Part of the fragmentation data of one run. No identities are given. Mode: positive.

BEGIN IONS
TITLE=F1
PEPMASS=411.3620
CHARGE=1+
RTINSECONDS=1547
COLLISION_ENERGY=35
399.9180 25
396.0614 100
370.8870 30
370.0656 78
369.0061 44
355.1402 25
347.9287 25
325.1955 20
271.2319 83
237.0504 51
227.0115 52
210.9335 32
199.2034 25
189.1213 30
185.0343 30
159.0061 20
157.0050 79
133.0201 47
END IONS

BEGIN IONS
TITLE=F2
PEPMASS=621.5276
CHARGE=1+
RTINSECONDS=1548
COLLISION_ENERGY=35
600.4649 69
590.9597 69
577.9289 100
575.8034 49
574.8747 65
501.5223 41
497.4815 62
324.0908 69
313.2925 72
255.1654 49
END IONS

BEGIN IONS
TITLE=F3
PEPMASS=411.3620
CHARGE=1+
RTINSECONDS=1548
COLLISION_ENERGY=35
395.4483 100
394.6773 7
385.3520 8
355.2773 6
325.3418 4
301.1963 6
297.3291 6
247.2451 4
135.0865 4
END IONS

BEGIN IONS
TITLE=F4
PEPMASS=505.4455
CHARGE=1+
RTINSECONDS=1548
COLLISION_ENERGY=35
489.3116 28
487.1494 22
462.1155 41
460.2547 20
447.2974 22
431.4416 38
313.2334 44
311.1674 31
255.0267 100
154.1750 15
END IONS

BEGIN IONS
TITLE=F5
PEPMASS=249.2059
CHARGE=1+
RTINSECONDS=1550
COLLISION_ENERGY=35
231.1127 31
207.9118 5
203.1082 7
192.9968 7
174.9380 4
173.0850 100
116.9365 9
114.9667 37
END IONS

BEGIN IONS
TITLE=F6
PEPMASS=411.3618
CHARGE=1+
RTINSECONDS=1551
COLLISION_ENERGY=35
396.0612 27
393.4687 100
369.7408 30
367.1660 12
353.3573 14
337.3351 10
328.3382 12
325.0859 10
319.0468 13
295.3333 15
275.8481 13
211.1650 9
199.0269 18
179.1682 28
171.1106 13
163.0507 25
157.1922 15
120.9801 11
END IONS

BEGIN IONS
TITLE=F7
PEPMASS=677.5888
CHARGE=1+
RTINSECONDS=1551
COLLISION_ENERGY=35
630.5005 51
625.4349 100
485.4515 56
310.8585 56
291.0795 40
END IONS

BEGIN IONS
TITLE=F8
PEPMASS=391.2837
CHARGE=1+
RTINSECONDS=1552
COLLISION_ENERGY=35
374.8627 7
374.0616 15
373.3470 6
356.0529 7
350.9716 5
347.1842 9
322.3097 7
314.2616 7
279.8080 29
262.0242 5
173.8595 5
167.9951 5
167.1417 7
149.8954 30
148.9208 100
END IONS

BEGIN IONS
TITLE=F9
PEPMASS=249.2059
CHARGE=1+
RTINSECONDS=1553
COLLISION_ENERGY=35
231.1211 35
204.9785 4
175.0440 10
172.9179 100
117.0028 13
114.9574 38
END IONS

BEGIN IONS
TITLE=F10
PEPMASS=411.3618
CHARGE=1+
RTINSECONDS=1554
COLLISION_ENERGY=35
395.3530 100
385.6565 9
371.3717 9
367.6629 9
340.0222 6
149.1212 5
END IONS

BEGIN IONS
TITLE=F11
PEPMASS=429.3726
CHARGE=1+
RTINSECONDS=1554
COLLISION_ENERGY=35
413.9470 5
411.2815 100
393.4211 25
383.0539 5
341.3424 8
313.3749 5
289.2878 7
265.2105 4
247.1357 5
END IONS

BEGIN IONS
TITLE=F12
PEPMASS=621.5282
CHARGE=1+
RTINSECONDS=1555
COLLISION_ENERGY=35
604.3998 100
577.8204 46
523.3464 37
504.0362 84
429.3217 77
312.6616 55
END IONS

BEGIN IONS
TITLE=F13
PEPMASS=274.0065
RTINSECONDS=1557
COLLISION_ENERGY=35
256.9673 14
256.1223 56
255.1142 100
245.1998 10
232.9768 41
227.8252 8
214.9907 17
203.1846 21
END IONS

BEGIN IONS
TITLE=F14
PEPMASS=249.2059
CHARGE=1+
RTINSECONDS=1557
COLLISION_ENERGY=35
231.0888 23
221.0373 6
203.0510 5
193.1369 6
175.0898 5
172.9457 100
114.9974 16
END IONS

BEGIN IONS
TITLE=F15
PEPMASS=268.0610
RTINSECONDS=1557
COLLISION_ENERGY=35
251.9675 12
251.2393 4
250.0959 39
249.2551 38
246.7700 8
240.1970 8
231.0797 5
226.9638 100
224.1440 11
211.9404 77
196.2197 10
184.9077 8
183.1441 7
165.1301 7
122.9464 13
96.9292 5
94.9832 11
89.0929 7
END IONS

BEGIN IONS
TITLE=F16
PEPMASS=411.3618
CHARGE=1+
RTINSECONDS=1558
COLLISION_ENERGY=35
404.6906 15
397.2008 17
385.3506 100
361.4440 21
355.0939 14
351.3538 24
301.3298 45
287.3426 26
281.2315 20
272.9412 18
269.2600 21
255.2863 16
252.9795 22
227.2086 16
200.0124 13
190.9518 23
172.9619 24
142.9821 14
END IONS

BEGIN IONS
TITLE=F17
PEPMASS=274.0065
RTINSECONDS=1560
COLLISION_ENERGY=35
262.0749 28
256.2738 94
255.1637 85
251.0759 21
232.9174 100
228.9981 9
221.0458 12
204.1470 9
203.1249 11
190.9756 10
189.2045 20
149.0703 13
144.8336 24
144.0535 13
END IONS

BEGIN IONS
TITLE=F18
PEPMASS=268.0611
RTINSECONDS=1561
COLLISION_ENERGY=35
253.0128 15
251.9569 6
250.0609 45
249.1646 13
244.9474 24
232.2935 13
226.9838 89
225.2244 5
222.1809 4
212.1669 100
196.1789 11
161.0499 6
149.0837 5
109.0645 11
END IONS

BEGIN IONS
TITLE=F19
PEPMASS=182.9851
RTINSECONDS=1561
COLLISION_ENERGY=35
141.8765 100
END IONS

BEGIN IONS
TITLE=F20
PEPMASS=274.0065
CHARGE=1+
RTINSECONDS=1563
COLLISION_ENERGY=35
256.2474 84
232.8997 100
227.8704 9
217.2615 9
203.1703 15
158.8819 13
END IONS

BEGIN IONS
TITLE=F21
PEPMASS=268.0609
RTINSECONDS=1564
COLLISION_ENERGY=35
259.2313 8
253.0797 10
249.7959 90
247.9019 5
244.7830 6
239.9849 8
226.8828 100
225.2579 16
222.8524 6
221.9722 9
212.1084 74
205.1077 7
189.2450 6
171.1602 8
143.1858 6
129.0087 10
123.1503 16
94.9367 29
END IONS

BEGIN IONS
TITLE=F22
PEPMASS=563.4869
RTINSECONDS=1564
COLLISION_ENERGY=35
545.0978 100
535.5823 56
534.8571 22
522.2759 39
463.1262 45
413.1414 49
370.3403 42
196.8950 90
END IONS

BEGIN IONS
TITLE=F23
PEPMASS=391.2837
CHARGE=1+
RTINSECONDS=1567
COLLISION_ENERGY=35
387.1702 12
383.4309 20
370.2596 38
348.2217 54
346.7909 21
280.3019 41
262.1745 13
261.2610 11
234.2343 11
167.9609 69
167.1238 28
149.9978 39
149.0159 100
147.0842 12
END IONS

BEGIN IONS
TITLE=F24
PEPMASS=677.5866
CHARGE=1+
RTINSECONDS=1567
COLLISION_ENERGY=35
659.1202 100
520.7903 62
415.1840 76
310.9316 51
END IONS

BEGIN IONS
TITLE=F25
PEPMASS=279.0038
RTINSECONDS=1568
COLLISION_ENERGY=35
260.9655 41
255.8030 7
251.9325 4
237.9544 100
236.2351 23
235.0732 8
233.2700 7
219.2498 4
205.0437 46
166.8936 16
149.0923 18
END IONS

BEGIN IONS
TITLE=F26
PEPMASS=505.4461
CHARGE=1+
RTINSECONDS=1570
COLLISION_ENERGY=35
476.2992 20
464.3909 34
459.9765 98
451.3599 23
331.4072 52
313.1995 100
282.7812 31
255.1378 95
233.0054 93
176.1576 40
END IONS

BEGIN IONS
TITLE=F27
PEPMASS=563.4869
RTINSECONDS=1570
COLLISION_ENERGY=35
548.3287 82
544.4944 70
535.5334 52
529.9058 52
517.8403 94
429.3709 81
370.9160 100
313.2880 52
174.9981 64
END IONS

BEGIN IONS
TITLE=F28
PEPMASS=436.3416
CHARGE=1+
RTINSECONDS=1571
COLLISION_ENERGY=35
420.9335 5
419.1695 17
416.8607 6
392.1241 100
391.2065 40
373.0854 4
365.3607 4
339.3805 7
323.1770 4
293.3063 4
END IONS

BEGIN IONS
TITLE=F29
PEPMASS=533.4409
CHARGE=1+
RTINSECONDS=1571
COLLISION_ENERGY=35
516.2302 38
514.7994 100
505.6060 52
488.5106 27
341.1953 66
END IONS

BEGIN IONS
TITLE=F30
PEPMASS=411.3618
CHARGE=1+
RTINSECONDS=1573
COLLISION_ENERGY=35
396.0558 34
394.7344 17
393.3303 100
389.7335 11
375.2478 14
371.0268 21
370.2802 15
367.2310 37
337.9333 9
285.2261 6
275.3452 14
271.3056 17
268.2366 6
217.1338 9
197.1112 12
173.0714 9
159.1945 15
118.8623 7
END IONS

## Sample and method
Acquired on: LTQ-FT (Thermo Fisher Scientific)
This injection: blank injection
Project: LC-MS analysis of parsley
Repository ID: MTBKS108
